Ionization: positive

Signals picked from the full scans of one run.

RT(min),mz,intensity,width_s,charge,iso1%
16.88,704.678,2.5e1,3,-,-
16.88,519.458,2.2e1,4,-,-
16.88,712.652,2.1e1,4,-,-
16.89,538.511,4.9e1,7,-,-
16.89,548.497,4.1e1,10,-,-
16.89,217.102,3.2e1,17,-,-
16.89,559.488,2.9e1,7,-,-
16.89,357.252,2.8e1,3,-,-
16.89,506.447,2.5e1,4,-,-
16.89,265.961,1.6e1,6,-,-
16.90,552.525,5.4e1,4,-,-
16.90,279.155,1.7e1,3,-,-
16.90,681.596,2.6e1,4,-,-
16.90,473.322,2.3e1,5,-,-
16.91,630.571,5.6e1,11,-,-
16.91,678.657,4.7e1,5,-,-
16.91,661.624,4.5e1,6,-,-
16.91,702.657,3.8e1,7,-,-
16.91,520.465,3.5e1,8,-,-
16.91,523.478,2.7e1,4,-,-
16.91,385.282,2.5e1,6,-,-
16.91,543.431,2.1e1,3,-,-
16.91,541.541,2.1e1,7,-,-
16.91,713.649,1.8e1,5,-,-
16.91,485.363,1.3e1,4,-,-
16.92,655.567,4.8e1,4,-,-
16.92,591.539,4.4e1,4,-,-
16.92,688.651,4.0e1,6,-,-
16.92,392.284,2.4e1,3,-,-
16.92,341.267,1.7e1,3,-,-
16.93,540.542,3.4e1,8,-,-
16.93,561.487,3.1e1,7,-,-
16.93,542.408,1.8e1,5,-,-
16.94,627.540,3.2e1,8,-,-
16.94,546.488,3.1e1,3,-,-
16.94,727.642,2.2e1,8,-,-
16.94,424.358,2.1e1,8,-,-
16.95,605.576,4.9e1,4,-,-
16.95,686.635,3.9e1,5,-,-
16.95,586.513,3.4e1,17,-,-
16.95,693.675,2.8e1,6,-,-
16.95,250.178,1.4e1,3,-,-
16.95,688.638,4.9e1,4,-,-
16.95,677.635,4.2e1,5,-,-
16.95,699.604,3.9e1,6,-,-
16.95,575.518,3.9e1,5,-,-
16.95,537.152,3.6e1,5,-,-
16.95,663.460,3.6e1,12,-,-
16.95,548.506,3.5e1,4,-,-
16.95,537.501,2.7e1,5,-,-
16.95,542.540,2.4e1,4,-,-
16.95,541.117,1.7e1,2,-,-
16.96,617.560,4.7e1,13,-,-
16.96,563.510,4.7e1,11,-,-
16.96,555.549,2.6e1,5,-,-
16.96,509.468,2.1e1,5,-,-
16.96,250.178,1.4e1,3,-,-
16.96,335.283,1.0e1,6,-,-
16.97,538.518,4.8e1,5,-,-
16.97,573.486,3.8e1,7,-,-
16.97,600.531,3.7e1,5,-,-
16.97,560.505,3.1e1,3,-,-
16.97,538.155,2.8e1,6,-,-
16.97,748.711,2.2e1,3,-,-
16.97,530.462,1.4e1,3,-,-
16.97,265.958,1.3e1,3,-,-
16.98,690.646,5.1e1,3,-,-
16.98,552.538,4.9e1,5,-,-
16.98,536.505,4.5e1,7,-,-
16.98,637.621,4.4e1,5,-,-
16.98,567.540,4.3e1,4,-,-
16.98,601.510,4.1e1,4,-,-
16.98,628.548,3.8e1,9,-,-
16.98,673.614,3.8e1,6,-,-
16.98,535.477,3.0e1,9,-,-
16.98,691.686,2.6e1,6,-,-
16.98,653.664,2.2e1,4,-,-
16.99,609.591,5.3e1,6,-,-
16.99,424.366,2.3e1,4,-,-
16.99,504.438,1.2e1,5,-,-
17.00,712.640,2.6e1,5,-,-
17.00,475.381,1.4e1,4,-,-
17.01,647.607,5.3e1,4,-,-
17.01,579.539,5.1e1,14,-,-
17.01,639.651,1.9e1,7,-,-
17.01,760.760,1.9e1,6,-,-
17.01,171.146,1.0e1,4,-,-
17.02,540.527,5.0e1,12,-,-
17.02,586.496,4.4e1,4,-,-
17.02,560.496,4.0e1,3,-,-
17.02,720.723,3.3e1,6,-,-
17.02,392.300,3.3e1,4,-,-
17.02,558.475,3.0e1,4,-,-
17.02,484.468,2.2e1,5,-,-
17.03,554.548,5.7e1,6,-,-
17.03,630.568,5.6e1,6,-,-
17.03,445.312,3.0e1,3,-,-
17.03,710.650,2.9e1,5,-,-
17.03,112.084,2.5e1,7,-,-
17.03,727.656,1.7e1,3,-,-
17.04,664.653,5.4e1,6,-,-
17.04,751.512,3.4e1,3,-,-
17.04,673.633,3.0e1,6,-,-
17.04,355.275,2.1e1,4,-,-
17.05,567.550,4.8e1,9,-,-
17.05,522.488,4.6e1,4,-,-
17.05,685.420,4.1e1,5,-,-
17.05,401.279,3.5e1,5,-,-
17.05,487.350,3.4e1,7,-,-
17.05,733.564,3.1e1,4,-,-
17.05,955.593,2.8e1,5,-,-
17.05,408.358,2.3e1,4,-,-
17.05,653.537,2.1e1,3,-,-
17.06,616.553,5.8e1,6,-,-
17.06,102.087,2.7e1,6,-,-
17.06,577.378,2.4e1,5,-,-
17.06,303.305,2.2e1,3,-,-
17.06,360.317,4.4e1,4,-,-
17.06,587.507,4.4e1,11,-,-
17.06,573.487,3.6e1,6,-,-
17.06,701.644,3.0e1,6,-,-
17.06,681.573,2.5e1,4,-,-
17.06,712.653,2.4e1,4,-,-
17.06,484.376,2.0e1,5,-,-
17.06,335.266,1.3e1,5,-,-
17.07,565.533,5.2e1,4,-,-
17.07,526.521,4.3e1,6,-,-
17.07,734.668,3.2e1,5,-,-
17.07,504.432,1.5e1,5,-,-
17.08,960.554,5.7e1,10,-,-
17.08,534.483,3.9e1,5,-,-
17.08,714.677,3.0e1,4,-,-
17.08,619.407,2.8e1,5,-,-
17.08,557.461,2.7e1,5,-,-
17.08,440.366,2.0e1,7,-,-
17.08,665.417,1.4e1,4,-,-
17.09,588.538,5.5e1,4,-,-
17.09,696.640,4.3e1,4,-,-
17.09,553.527,4.0e1,7,-,-
17.09,385.295,3.4e1,3,-,-
17.09,669.594,3.3e1,4,-,-
17.09,507.451,2.8e1,7,-,-
17.09,719.701,2.2e1,4,-,-
17.09,517.423,2.1e1,6,-,-
17.09,492.425,2.0e1,5,-,-
17.10,413.270,5.6e1,8,-,-
17.10,682.624,5.0e1,5,-,-
17.10,663.642,4.8e1,7,-,-
17.10,528.534,2.8e1,6,-,-
17.10,532.458,2.8e1,3,-,-
17.10,313.229,2.7e1,4,-,-
17.10,764.516,2.7e1,5,-,-
17.10,708.485,2.5e1,5,-,-
17.11,536.512,5.6e1,4,-,-
17.11,537.496,4.4e1,5,-,-
17.11,712.638,4.1e1,3,-,-
17.11,750.511,4.0e1,7,-,-
17.11,611.603,3.9e1,6,-,-
17.11,520.463,3.4e1,9,-,-
17.11,544.454,2.7e1,4,-,-
17.11,509.468,2.6e1,6,-,-
17.12,601.512,5.4e1,6,-,-
17.12,689.642,5.2e1,6,-,-
17.12,629.560,4.6e1,8,-,-
17.12,357.255,4.2e1,3,-,-
17.12,534.496,3.3e1,5,-,-
17.12,707.472,2.2e1,8,-,-
17.12,463.391,1.2e1,10,-,-
17.12,535.478,4.3e1,3,-,-
17.12,687.624,3.9e1,3,-,-
17.12,555.438,2.6e1,6,-,-
17.13,510.475,5.7e1,5,-,-
17.13,654.619,5.2e1,5,-,-
17.13,706.681,4.7e1,7,-,-
17.13,751.504,3.6e1,4,-,-
17.13,546.476,3.4e1,13,-,-
17.13,500.505,1.8e1,9,-,-
17.13,147.934,1.3e1,3,-,-
17.14,665.649,4.5e1,5,-,-
17.14,599.520,4.3e1,4,-,-
17.14,703.523,2.2e1,5,-,-
17.14,261.123,1.1e1,6,-,-
17.15,562.514,5.7e1,21,-,-
17.15,511.493,2.9e1,4,-,-
17.15,527.422,2.1e1,6,-,-
17.16,577.526,5.6e1,8,-,-
17.16,565.538,5.0e1,4,-,-
17.16,643.562,4.9e1,13,-,-
17.16,615.545,4.9e1,6,-,-
17.16,714.623,4.8e1,5,-,-
17.16,547.473,3.8e1,8,-,-
17.16,726.648,3.1e1,6,-,-
17.16,415.293,2.7e1,6,-,-
17.16,273.159,2.6e1,9,-,-
17.17,560.499,4.7e1,6,-,-
17.17,539.520,4.6e1,7,-,-
17.17,526.418,2.8e1,7,-,-
17.17,507.441,2.5e1,6,-,-
17.17,498.378,1.8e1,3,-,-
17.17,105.954,1.5e1,7,-,-
17.17,637.606,5.3e1,4,-,-
17.17,585.507,3.5e1,5,-,-
17.17,494.454,3.2e1,7,-,-
17.17,691.485,2.2e1,4,-,-
17.17,355.274,2.1e1,6,-,-
17.18,538.518,5.7e1,9,-,-
17.18,589.526,4.8e1,6,-,-
17.18,613.528,4.4e1,7,-,-
17.18,385.292,3.9e1,4,-,-
17.18,699.620,3.8e1,10,-,-
17.18,102.090,3.1e1,5,-,-
17.18,740.682,2.8e1,7,-,-
17.18,713.653,2.7e1,3,-,-
17.18,527.410,1.8e1,3,-,-
17.18,171.147,1.2e1,5,-,-
17.19,659.587,5.5e1,3,-,-
17.19,617.559,5.3e1,3,-,-
17.19,570.458,4.9e1,11,-,-
17.19,587.521,4.6e1,6,-,-
17.19,217.097,3.1e1,10,-,-
17.19,486.486,1.4e1,5,-,-
17.20,627.542,4.6e1,11,-,-
17.20,525.490,3.8e1,4,-,-
17.20,546.487,3.7e1,5,-,-
17.20,102.127,3.2e1,40,-,-
17.20,341.260,2.6e1,6,-,-
17.20,112.084,2.2e1,6,-,-
17.21,657.583,5.2e1,6,-,-
17.21,629.547,5.0e1,10,-,-
17.21,553.538,5.0e1,12,-,-
17.21,570.590,3.5e1,4,-,-
17.21,406.321,2.7e1,5,-,-
17.21,452.397,2.4e1,5,-,-
17.21,625.522,2.3e1,5,-,-
17.21,772.726,1.9e1,5,-,-
17.21,111.015,1.1e1,3,-,-
17.22,548.497,5.0e1,20,-,-
17.22,520.473,3.6e1,14,-,-
17.22,545.454,3.3e1,5,-,-
17.22,543.450,2.2e1,4,-,-
17.22,393.305,2.2e1,5,-,-
17.22,386.282,1.4e1,4,-,-
17.23,526.516,4.4e1,5,-,-
17.23,441.297,4.4e1,7,-,-
17.23,704.689,4.3e1,3,-,-
17.23,419.306,4.3e1,10,-,-
17.23,399.301,3.3e1,6,-,-
17.23,717.670,3.2e1,3,-,-
17.23,217.104,3.1e1,4,-,-
17.23,693.688,3.0e1,5,-,-
17.23,689.527,2.3e1,3,-,-
17.23,495.462,2.2e1,3,-,-
17.23,488.383,2.1e1,3,-,-
17.23,364.334,1.6e1,5,-,-
17.23,539.521,3.8e1,3,-,-
17.23,523.487,3.0e1,5,-,-
17.23,421.327,2.7e1,12,-,-
17.23,533.457,2.7e1,2,-,-
17.24,512.498,3.7e1,5,-,-
17.24,597.601,3.5e1,5,-,-
17.24,511.471,2.9e1,5,-,-
17.24,543.437,2.6e1,5,-,-
17.25,567.543,5.1e1,9,-,-
17.25,534.491,4.5e1,6,-,-
17.25,551.506,4.3e1,4,-,-
17.25,487.363,3.5e1,5,-,-
17.25,726.645,3.3e1,7,-,-
17.25,452.384,2.5e1,12,-,-
17.25,484.481,1.8e1,5,-,-
17.25,468.438,1.7e1,3,-,-
17.26,601.523,5.5e1,4,-,-
17.26,686.626,5.2e1,3,-,-
17.26,600.527,4.2e1,4,-,-
17.26,549.491,3.9e1,6,-,-
17.26,537.501,3.8e1,2,-,-
17.26,505.424,2.1e1,5,-,-
17.27,575.380,2.4e1,5,-,-
17.27,440.351,2.1e1,4,-,-
17.28,661.610,5.7e1,5,-,-
17.28,659.598,5.4e1,5,-,-
17.28,669.597,4.7e1,18,-,-
17.28,657.590,4.5e1,4,-,-
17.28,401.280,4.3e1,7,-,-
17.28,561.499,4.3e1,11,-,-
17.28,665.644,3.7e1,3,-,-
17.28,533.361,2.4e1,5,-,-
17.28,380.325,2.2e1,3,-,-
17.28,595.588,5.5e1,5,-,-
17.28,589.515,4.9e1,3,-,-
17.28,613.542,3.7e1,6,-,-
17.28,112.088,2.8e1,9,-,-
17.28,732.710,2.7e1,4,-,-
17.29,655.576,3.7e1,12,-,-
17.29,494.449,2.8e1,5,-,-
17.30,609.582,5.1e1,4,-,-
17.30,567.553,4.4e1,5,-,-
17.30,551.513,3.8e1,4,-,-
17.30,599.521,3.8e1,4,-,-
17.30,627.531,3.0e1,3,-,-
17.30,484.390,1.9e1,4,-,-
17.31,712.640,4.2e1,5,-,-
17.31,535.487,3.8e1,10,-,-
17.31,774.538,3.2e1,4,-,-
17.31,103.955,2.7e1,37,-,-
17.31,557.443,2.2e1,4,-,-
17.32,579.547,5.4e1,9,-,-
17.32,560.502,4.7e1,14,-,-
17.32,587.513,4.6e1,10,-,-
17.32,640.588,4.5e1,2,-,-
17.32,746.517,2.0e1,5,-,-
17.33,661.631,5.2e1,4,-,-
17.33,702.397,3.8e1,4,-,-
17.33,844.600,3.5e1,5,-,-
17.34,406.325,2.9e1,4,-,-
17.34,261.125,1.9e1,5,-,-
17.34,226.951,1.7e1,7,-,-
17.34,715.669,3.1e1,5,-,-
17.34,541.544,2.8e1,4,-,-
17.34,506.444,2.5e1,4,-,-
17.34,621.403,2.5e1,6,-,-
17.34,529.423,2.3e1,6,-,-
17.34,555.547,2.1e1,4,-,-
17.34,513.515,1.3e1,4,-,-
17.35,565.527,5.0e1,9,-,-
17.35,628.524,4.9e1,4,-,-
17.35,657.576,4.9e1,5,-,-
17.35,749.703,1.8e1,6,-,-
17.36,651.638,5.3e1,4,-,-
17.36,524.507,4.7e1,4,-,-
17.36,443.329,3.7e1,5,-,-
17.36,531.445,3.3e1,4,-,-
17.36,713.647,3.0e1,4,-,-
17.36,758.710,2.4e1,4,-,-
17.37,575.515,5.5e1,10,-,-
17.37,522.491,5.2e1,10,-,-
17.37,583.574,4.3e1,6,-,-
17.37,547.474,3.7e1,5,-,-
17.38,730.674,4.2e1,6,-,-
17.38,699.625,3.8e1,3,-,-
17.38,399.295,3.7e1,5,-,-
17.38,705.524,3.1e1,10,-,-
17.38,525.493,2.8e1,3,-,-
17.38,498.484,2.5e1,5,-,-
17.39,656.581,5.4e1,8,-,-
17.39,601.523,4.4e1,5,-,-
17.39,541.533,2.9e1,4,-,-
17.39,517.428,2.1e1,4,-,-
17.39,366.317,1.5e1,3,-,-
17.39,672.619,5.5e1,6,-,-
17.39,536.504,5.2e1,13,-,-
17.39,391.280,2.2e1,7,-,-
17.39,790.578,1.8e1,5,-,-
17.39,147.933,1.0e1,5,-,-
17.40,686.622,5.7e1,7,-,-
17.40,617.558,5.6e1,7,-,-
17.40,682.621,5.3e1,6,-,-
17.40,704.677,4.5e1,4,-,-
17.40,561.489,4.1e1,4,-,-
17.40,573.476,3.5e1,3,-,-
17.40,726.674,2.7e1,4,-,-
17.41,536.496,4.9e1,7,-,-
17.41,700.625,4.8e1,6,-,-
17.41,534.487,4.6e1,10,-,-
17.41,597.596,4.2e1,3,-,-
17.41,559.483,3.4e1,7,-,-
17.41,735.672,3.3e1,4,-,-
17.41,217.101,3.2e1,9,-,-
17.41,752.717,2.9e1,3,-,-
17.41,491.417,2.1e1,3,-,-
17.42,603.550,5.5e1,5,-,-
17.42,655.586,4.2e1,4,-,-
17.42,520.467,3.5e1,6,-,-
17.42,429.304,2.4e1,5,-,-
17.43,563.510,5.2e1,9,-,-
17.43,665.649,5.2e1,4,-,-
17.43,685.607,3.6e1,7,-,-
17.43,265.957,2.6e1,5,-,-
17.43,408.354,2.2e1,4,-,-
17.43,685.201,2.2e1,4,-,-
17.43,484.371,2.1e1,6,-,-
17.43,339.331,2.0e1,4,-,-
17.43,466.413,2.0e1,5,-,-
17.44,574.512,5.6e1,15,-,-
17.44,524.496,5.4e1,27,-,-
17.44,642.574,5.2e1,6,-,-
17.44,738.656,2.8e1,3,-,-
17.44,556.563,2.7e1,7,-,-
17.44,518.429,2.2e1,5,-,-
17.44,541.434,1.7e1,3,-,-
17.45,720.684,5.2e1,4,-,-
17.45,575.509,4.7e1,8,-,-
17.45,561.499,3.9e1,7,-,-
17.45,677.642,4.5e1,5,-,-
17.45,711.644,3.3e1,4,-,-
17.45,424.368,2.0e1,5,-,-
17.45,335.281,1.2e1,5,-,-
17.46,659.597,5.7e1,8,-,-
17.46,675.623,5.5e1,3,-,-
17.46,603.536,5.4e1,4,-,-
17.46,587.500,4.3e1,3,-,-
